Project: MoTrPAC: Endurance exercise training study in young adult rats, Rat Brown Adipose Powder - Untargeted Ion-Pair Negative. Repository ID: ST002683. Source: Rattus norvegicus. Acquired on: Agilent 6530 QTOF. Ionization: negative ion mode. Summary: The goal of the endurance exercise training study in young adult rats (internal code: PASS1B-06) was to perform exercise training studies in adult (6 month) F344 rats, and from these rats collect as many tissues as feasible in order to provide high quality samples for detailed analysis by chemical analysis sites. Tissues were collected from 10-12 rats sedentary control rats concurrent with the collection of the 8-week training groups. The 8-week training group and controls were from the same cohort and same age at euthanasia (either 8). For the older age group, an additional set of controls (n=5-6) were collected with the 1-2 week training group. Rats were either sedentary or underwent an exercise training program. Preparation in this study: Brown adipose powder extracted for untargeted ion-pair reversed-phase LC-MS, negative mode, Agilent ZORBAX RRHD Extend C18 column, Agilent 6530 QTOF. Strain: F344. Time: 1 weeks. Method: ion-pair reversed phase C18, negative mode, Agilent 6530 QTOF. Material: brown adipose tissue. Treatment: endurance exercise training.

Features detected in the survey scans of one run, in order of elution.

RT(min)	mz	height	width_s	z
7.76	383.984	3.0e3	19	-
7.76	301.981	2.8e3	18	-
7.76	445.010	2.7e3	7	-
7.76	520.992	2.6e3	13	-
7.78	282.958	5.5e3	18	-
7.78	344.000	5.3e3	7	-
7.78	319.954	2.3e3	11	-
7.79	512.970	2.3e3	9	-
7.81	168.991	5.4e3	8	-
7.81	253.969	5.3e3	8	-
7.81	360.972	4.8e3	5	-
7.81	279.916	3.3e3	5	-
7.81	429.021	2.8e3	4	-
7.81	285.933	2.5e3	8	-
7.81	348.963	2.2e3	9	-
7.83	96.970	9.5e3	10	-
7.83	338.990	4.6e3	7	-
7.83	200.955	3.6e3	8	-
7.83	250.994	2.5e3	8	-
7.83	326.981	2.3e3	7	-
7.83	222.953	2.1e3	21	-
7.84	445.953	2.1e3	7	-
7.86	599.988	3.3e3	7	-
7.86	268.917	3.1e3	8	-
7.86	82.955	2.3e3	4	-
7.88	515.009	1.1e4	6	1
7.88	511.037	6.3e3	5	1
7.88	583.059	6.2e3	7	1
7.88	861.027	5.5e3	6	1
7.88	505.976	3.7e3	8	-
7.88	706.992	2.9e3	6	-
7.89	427.014	9.4e3	7	1
7.89	839.042	9.3e3	6	1
7.89	438.971	8.2e3	6	-
7.89	429.988	7.7e3	7	-
7.89	503.000	6.2e3	7	1
7.89	1009.048	5.7e3	5	1
7.89	78.960	5.4e3	11	-
7.89	1163.081	4.5e3	6	1
7.89	1185.057	3.7e3	5	1
